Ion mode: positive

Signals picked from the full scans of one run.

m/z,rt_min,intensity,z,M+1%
141.957,0.19,1.3e2,-,-
158.956,0.36,8.1e1,-,-
141.955,0.55,1.3e2,-,-
299.895,0.70,1.4e2,-,-
223.983,0.71,4.0e2,-,-
213.909,0.71,4.0e2,1,25
182.957,0.71,3.8e2,-,-
111.006,0.71,3.2e2,-,-
112.003,0.71,3.0e2,-,-
200.968,0.71,2.4e2,-,-
669.822,0.71,2.4e2,-,-
670.824,0.71,2.1e2,-,-
640.865,0.71,2.1e2,-,-
413.874,0.71,2.1e2,-,-
638.873,0.71,1.7e2,-,-
225.981,0.71,1.6e2,-,-
641.858,0.71,1.6e2,-,-
184.957,0.71,1.6e2,-,-
672.812,0.71,1.5e2,-,-
382.920,0.71,1.5e2,-,-
183.960,0.71,1.5e2,-,-
700.774,0.71,1.4e2,-,-
642.859,0.71,1.2e2,-,-
415.870,0.71,1.1e2,-,-
441.868,0.71,7.8e1,-,-
109.997,0.72,7.8e2,-,-
140.957,0.72,4.0e2,-,-
254.935,0.72,3.7e2,1,28
671.819,0.72,2.1e2,-,-
639.870,0.72,1.5e2,-,-
112.965,0.72,1.5e2,-,-
114.986,0.72,1.4e2,-,-
444.821,0.72,1.4e2,-,-
231.921,0.72,1.3e2,-,-
128.017,0.72,1.3e2,-,-
268.943,0.72,1.2e2,-,-
702.769,0.72,1.1e2,1,70
414.874,0.72,1.0e2,-,-
202.966,0.72,9.0e1,-,-
643.839,0.72,9.0e1,-,-
151.031,0.73,1.2e2,-,-
383.922,0.73,8.8e1,-,-
285.888,0.74,7.5e1,-,-
351.812,0.76,4.5e2,-,-
460.759,0.78,2.8e2,-,-
526.744,0.78,1.9e2,-,-
442.787,0.78,1.7e2,-,-
274.868,0.78,1.7e2,-,-
543.723,0.78,7.9e1,-,-
190.908,0.78,7.7e1,-,-
632.636,0.79,4.1e2,-,-
716.599,0.79,3.5e2,-,-
718.591,0.79,2.8e2,-,-
548.678,0.79,2.7e2,-,-
634.634,0.79,2.6e2,-,-
802.557,0.79,1.9e2,-,-
886.514,0.79,1.6e2,-,-
700.616,0.79,1.3e2,-,-
868.531,0.79,1.1e2,-,-
290.837,0.79,2.6e3,-,-
206.875,0.79,1.6e3,-,-
122.919,0.79,1.0e3,-,-
292.840,0.79,9.6e2,-,-
458.759,0.79,6.2e2,-,-
208.880,0.79,5.2e2,-,-
712.637,0.79,8.9e1,-,-
124.920,0.80,2.1e2,-,-
112.893,0.81,5.7e2,-,-
204.865,0.82,3.0e2,-,-
175.113,0.83,3.6e2,-,-
222.026,0.83,1.2e2,-,-
185.028,0.84,7.5e2,-,-
134.043,0.84,8.2e1,-,-
184.071,0.85,1.0e2,-,-
348.767,0.85,7.2e1,-,-
102.052,0.85,1.6e2,-,-
258.107,0.85,9.3e1,-,-
148.052,0.86,6.2e2,-,-
147.072,0.86,3.9e2,-,-
104.068,0.86,1.7e2,-,-
149.062,0.86,7.4e1,-,-
215.013,0.87,8.5e1,-,-
219.022,0.88,2.2e2,-,-
455.104,0.90,4.8e2,-,-
249.035,0.90,1.0e2,-,-
138.049,0.90,4.0e2,-,-
293.054,0.91,7.4e2,-,-
263.011,0.91,3.5e2,-,-
116.065,0.92,4.6e2,-,-
193.065,0.92,7.9e1,-,-
705.169,0.93,4.2e2,-,-
489.182,0.93,2.5e2,-,-
163.054,0.93,1.0e2,-,-
1209.339,0.93,7.7e1,-,-
543.117,0.94,1.2e3,1,22
325.104,0.94,6.6e2,-,-
276.112,0.94,4.7e2,-,-
335.056,0.94,4.0e2,-,-
490.165,0.94,3.6e2,-,-
127.035,0.94,3.2e2,-,-
